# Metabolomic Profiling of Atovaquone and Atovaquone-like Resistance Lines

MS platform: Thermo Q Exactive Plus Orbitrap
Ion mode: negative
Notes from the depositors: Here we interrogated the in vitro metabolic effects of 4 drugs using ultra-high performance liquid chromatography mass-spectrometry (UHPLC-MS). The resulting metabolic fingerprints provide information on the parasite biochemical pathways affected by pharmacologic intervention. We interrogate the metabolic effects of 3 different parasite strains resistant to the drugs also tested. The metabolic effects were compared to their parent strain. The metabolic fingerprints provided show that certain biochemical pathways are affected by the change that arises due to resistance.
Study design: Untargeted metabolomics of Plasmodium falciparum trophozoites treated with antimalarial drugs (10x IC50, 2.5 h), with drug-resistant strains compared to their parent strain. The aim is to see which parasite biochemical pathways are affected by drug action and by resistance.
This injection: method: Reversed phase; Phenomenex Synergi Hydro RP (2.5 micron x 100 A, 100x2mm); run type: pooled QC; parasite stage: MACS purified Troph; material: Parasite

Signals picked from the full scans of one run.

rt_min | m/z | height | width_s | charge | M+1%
7.38 | 275.198 | 1.7e5 | 4 | - | -
7.38 | 112.986 | 1.6e5 | 17 | - | -
7.38 | 331.260 | 1.6e5 | 4 | - | -
7.38 | 476.958 | 1.5e5 | 10 | - | -
7.38 | 280.239 | 1.4e5 | 4 | - | -
7.38 | 125.023 | 1.4e5 | 5 | - | -
7.38 | 172.098 | 1.3e5 | 12 | - | -
7.38 | 383.232 | 1.3e5 | 4 | - | -
7.38 | 153.015 | 1.2e5 | 4 | - | -
7.38 | 348.195 | 1.1e5 | 4 | - | -
7.38 | 165.035 | 1.0e5 | 4 | - | -
7.38 | 232.119 | 1.0e5 | 11 | - | -
7.39 | 201.017 | 3.8e5 | 3 | - | -
7.39 | 198.918 | 2.2e5 | 6 | - | -
7.39 | 101.024 | 2.0e5 | 5 | - | -
7.39 | 175.097 | 1.8e5 | 4 | - | -
7.39 | 134.047 | 1.5e5 | 25 | - | -
7.39 | 234.976 | 1.4e5 | 8 | - | -
7.39 | 102.020 | 1.1e5 | 6 | - | -
7.39 | 245.114 | 1.0e5 | 4 | - | -
7.39 | 219.087 | 1.0e5 | 4 | - | -
7.40 | 254.959 | 4.3e5 | 7 | - | -
7.40 | 127.001 | 4.0e5 | 5 | - | -
7.40 | 164.957 | 3.8e5 | 4 | - | -
7.40 | 187.001 | 2.2e5 | 4 | - | -
7.40 | 378.981 | 1.6e5 | 11 | - | -
7.40 | 202.987 | 1.3e5 | 5 | - | -
7.40 | 341.025 | 1.2e5 | 6 | - | -
7.40 | 260.975 | 1.1e5 | 4 | - | -
7.40 | 163.061 | 9.8e4 | 8 | - | -
7.40 | 158.974 | 9.6e4 | 5 | - | -
7.41 | 265.169 | 5.6e5 | 5 | 1 | 11
7.41 | 402.092 | 4.3e5 | 5 | 1 | 13
7.41 | 274.104 | 2.1e5 | 5 | 1 | 13
7.41 | 213.071 | 1.1e5 | 5 | - | -
7.41 | 195.043 | 9.7e4 | 4 | - | -
7.42 | 211.074 | 3.5e5 | 4 | - | -
7.42 | 194.095 | 1.5e5 | 5 | - | -
7.42 | 223.020 | 1.3e5 | 5 | - | -
7.42 | 208.074 | 1.2e5 | 5 | - | -
7.43 | 284.155 | 5.0e5 | 4 | 1 | 11
7.43 | 249.174 | 2.2e5 | 4 | 1 | 12
7.43 | 153.868 | 1.6e5 | 4 | - | -
7.43 | 149.045 | 1.5e5 | 12 | - | -
7.43 | 248.142 | 1.1e5 | 5 | - | -
7.44 | 193.035 | 5.2e5 | 14 | 1 | 6
7.44 | 156.925 | 4.7e5 | 11 | - | -
7.44 | 270.140 | 4.1e5 | 4 | 1 | 12
7.44 | 116.972 | 3.8e5 | 4 | - | -
7.44 | 118.969 | 1.4e5 | 4 | - | -
7.44 | 210.090 | 1.3e5 | 5 | - | -
7.45 | 214.113 | 7.1e5 | 9 | 1 | 7
7.45 | 135.895 | 3.9e5 | 5 | 1 | 6
7.45 | 192.959 | 2.6e5 | 5 | - | -
7.45 | 252.905 | 2.6e5 | 5 | - | -
7.45 | 198.054 | 1.9e5 | 7 | - | -
7.45 | 152.872 | 1.6e5 | 4 | - | -
7.45 | 160.842 | 1.3e5 | 8 | - | -
7.45 | 184.038 | 1.1e5 | 9 | - | -
7.46 | 201.802 | 4.8e5 | 5 | - | -
7.46 | 290.088 | 2.9e5 | 5 | 1 | 12
7.46 | 193.816 | 2.4e5 | 5 | - | -
7.46 | 190.905 | 1.7e5 | 5 | - | -
7.46 | 162.839 | 1.2e5 | 6 | - | -
7.46 | 192.902 | 1.1e5 | 6 | - | -
7.46 | 173.057 | 1.1e5 | 8 | - | -
7.46 | 268.870 | 1.0e5 | 7 | - | -
7.47 | 294.999 | 4.4e5 | 8 | 1 | 6
7.47 | 236.799 | 3.3e5 | 5 | - | -
7.47 | 234.802 | 3.1e5 | 7 | - | -
7.47 | 233.800 | 2.4e5 | 5 | - | -
7.47 | 228.804 | 2.3e5 | 6 | - | -
7.47 | 231.803 | 2.1e5 | 6 | - | -
7.47 | 232.801 | 2.1e5 | 5 | - | -
7.47 | 234.799 | 2.1e5 | 7 | - | -
7.47 | 230.801 | 2.1e5 | 7 | - | -
7.47 | 236.804 | 1.4e5 | 5 | - | -
7.47 | 238.801 | 1.2e5 | 5 | - | -
7.47 | 233.803 | 1.2e5 | 7 | - | -
7.47 | 235.800 | 1.1e5 | 7 | - | -
7.47 | 232.799 | 1.1e5 | 5 | - | -
7.47 | 484.987 | 1.0e5 | 5 | - | -
7.48 | 272.089 | 5.3e5 | 5 | 1 | 9
7.48 | 155.011 | 2.2e5 | 9 | - | -
7.48 | 180.859 | 1.0e5 | 11 | - | -
7.49 | 206.870 | 1.8e5 | 24 | - | -
7.49 | 208.867 | 1.3e5 | 24 | - | -
7.50 | 326.989 | 7.4e5 | 6 | 1 | 7
7.50 | 316.981 | 1.3e5 | 10 | 1 | 11
7.50 | 286.970 | 1.0e5 | 7 | - | -
7.51 | 264.988 | 2.3e5 | 6 | - | -
7.51 | 349.054 | 1.3e5 | 7 | 1 | 11
7.54 | 146.032 | 3.1e5 | 5 | - | -
7.54 | 423.092 | 1.7e5 | 7 | 1 | 18
7.59 | 116.035 | 3.5e5 | 5 | 1 | 4
7.59 | 124.991 | 2.1e5 | 5 | - | -
7.59 | 261.157 | 1.8e5 | 12 | - | -
7.59 | 182.023 | 1.5e5 | 5 | - | -
7.60 | 127.017 | 1.5e5 | 13 | - | -
7.62 | 362.167 | 1.6e5 | 19 | - | -
7.63 | 255.098 | 2.8e5 | 18 | 1 | 11
7.63 | 364.164 | 2.2e5 | 19 | - | -
7.63 | 366.161 | 1.1e5 | 19 | - | -
7.64 | 260.088 | 5.3e5 | 5 | 1 | 10
7.64 | 146.032 | 4.3e5 | 5 | - | -
7.64 | 290.088 | 2.1e5 | 7 | 1 | 12
7.64 | 148.864 | 1.9e5 | 10 | - | -
7.65 | 459.007 | 2.5e5 | 9 | 1 | 12
7.66 | 144.035 | 5.3e5 | 17 | - | -
7.66 | 96.922 | 1.0e5 | 28 | - | -
7.67 | 144.870 | 6.4e5 | 14 | - | -
7.67 | 253.101 | 3.0e5 | 18 | - | -
7.67 | 128.035 | 2.7e5 | 7 | 1 | 6
7.67 | 89.015 | 2.0e5 | 4 | - | -
7.68 | 94.925 | 6.4e5 | 32 | - | -
7.68 | 146.867 | 6.0e5 | 14 | - | -
7.68 | 229.083 | 4.5e5 | 16 | 1 | 11
7.68 | 148.864 | 2.3e5 | 4 | - | -
7.68 | 114.020 | 1.7e5 | 2 | - | -
7.69 | 89.033 | 4.0e5 | 4 | - | -
7.69 | 89.039 | 1.3e5 | 3 | - | -
7.71 | 315.058 | 7.5e5 | 5 | 1 | 12
7.71 | 114.020 | 2.6e5 | 5 | - | -
7.71 | 420.227 | 2.4e5 | 20 | 1 | 24
7.71 | 418.229 | 1.9e5 | 20 | 1 | 25
7.72 | 255.002 | 5.2e5 | 6 | 1 | 6
7.72 | 193.002 | 2.6e5 | 5 | - | -
7.72 | 439.096 | 2.4e5 | 6 | - | -
7.72 | 158.022 | 2.3e5 | 6 | - | -
7.72 | 186.045 | 2.1e5 | 9 | - | -
7.72 | 214.984 | 1.1e5 | 6 | - | -
7.72 | 280.906 | 9.8e4 | 8 | - | -
7.73 | 119.035 | 5.9e5 | 8 | - | -
7.73 | 269.054 | 4.4e5 | 6 | 1 | 8
7.73 | 208.980 | 3.2e5 | 8 | - | -
7.73 | 440.997 | 9.7e4 | 6 | - | -
7.74 | 179.056 | 4.7e5 | 8 | 1 | 9
7.74 | 365.002 | 1.3e5 | 6 | - | -
7.75 | 239.044 | 5.5e5 | 6 | - | -
7.75 | 89.015 | 3.3e5 | 5 | - | -
7.75 | 241.041 | 2.0e5 | 6 | - | -
7.75 | 250.880 | 1.5e5 | 3 | - | -
7.75 | 388.942 | 1.3e5 | 6 | - | -
7.75 | 89.018 | 1.3e5 | 5 | - | -
7.75 | 89.039 | 1.2e5 | 4 | - | -
7.75 | 89.010 | 1.0e5 | 5 | - | -
7.76 | 173.056 | 3.4e5 | 6 | - | -
7.76 | 290.965 | 3.2e5 | 8 | - | -
7.76 | 290.099 | 2.0e5 | 7 | - | -
7.76 | 89.035 | 1.5e5 | 3 | - | -
7.76 | 366.960 | 1.3e5 | 8 | - | -
7.76 | 347.121 | 1.1e5 | 6 | - | -
7.77 | 357.070 | 4.7e5 | 4 | 1 | 10
7.77 | 252.880 | 3.1e5 | 5 | - | -
7.77 | 140.986 | 3.0e5 | 8 | - | -
7.77 | 135.895 | 2.7e5 | 13 | - | -
7.77 | 249.881 | 2.2e5 | 6 | - | -
7.77 | 246.882 | 1.8e5 | 6 | - | -
7.77 | 248.880 | 1.3e5 | 5 | - | -
7.77 | 254.883 | 1.2e5 | 5 | - | -
7.77 | 254.878 | 1.2e5 | 4 | - | -
7.77 | 251.881 | 1.1e5 | 5 | - | -
7.78 | 116.035 | 1.5e5 | 6 | - | -
7.78 | 326.076 | 1.2e5 | 6 | - | -
7.78 | 212.887 | 1.1e5 | 14 | - | -
7.78 | 258.993 | 1.1e5 | 6 | - | -
7.79 | 136.026 | 5.2e5 | 7 | - | -
7.79 | 274.104 | 2.6e5 | 5 | - | -
7.79 | 94.981 | 1.6e5 | 8 | - | -
7.80 | 187.001 | 4.6e5 | 17 | - | -
7.80 | 256.996 | 2.9e5 | 6 | - | -
7.80 | 318.996 | 1.8e5 | 6 | - | -
7.80 | 297.055 | 1.0e5 | 4 | - | -
7.82 | 89.033 | 1.4e5 | 3 | - | -
7.82 | 185.043 | 1.0e5 | 4 | - | -
7.83 | 189.057 | 4.8e5 | 6 | - | -
7.83 | 114.024 | 3.5e5 | 8 | - | -
7.83 | 134.031 | 2.7e5 | 8 | - | -
7.83 | 179.034 | 2.1e5 | 7 | - | -
7.83 | 181.030 | 1.9e5 | 7 | - | -
7.83 | 227.030 | 1.7e5 | 6 | - | -
7.83 | 344.075 | 1.1e5 | 4 | - | -
7.83 | 180.033 | 1.0e5 | 6 | - | -
7.83 | 183.025 | 9.8e4 | 8 | - | -
7.84 | 247.013 | 2.5e5 | 17 | - | -
7.84 | 180.007 | 2.1e5 | 6 | - | -
7.84 | 133.031 | 2.1e5 | 10 | - | -
7.84 | 151.038 | 1.5e5 | 7 | - | -
7.84 | 168.914 | 1.2e5 | 16 | - | -
7.84 | 188.061 | 1.0e5 | 6 | - | -
7.85 | 257.078 | 4.7e5 | 5 | 1 | 13
7.85 | 218.067 | 2.8e5 | 5 | - | -
7.85 | 129.032 | 2.2e5 | 6 | - | -
7.85 | 139.017 | 1.1e5 | 6 | - | -
7.86 | 185.994 | 7.6e5 | 6 | 1 | 5
7.86 | 240.049 | 2.6e5 | 6 | - | -
7.86 | 286.024 | 1.0e5 | 6 | - | -
7.86 | 198.017 | 1.0e5 | 13 | - | -
7.87 | 210.038 | 6.3e5 | 7 | 1 | 8
7.88 | 119.035 | 5.7e5 | 54 | - | -
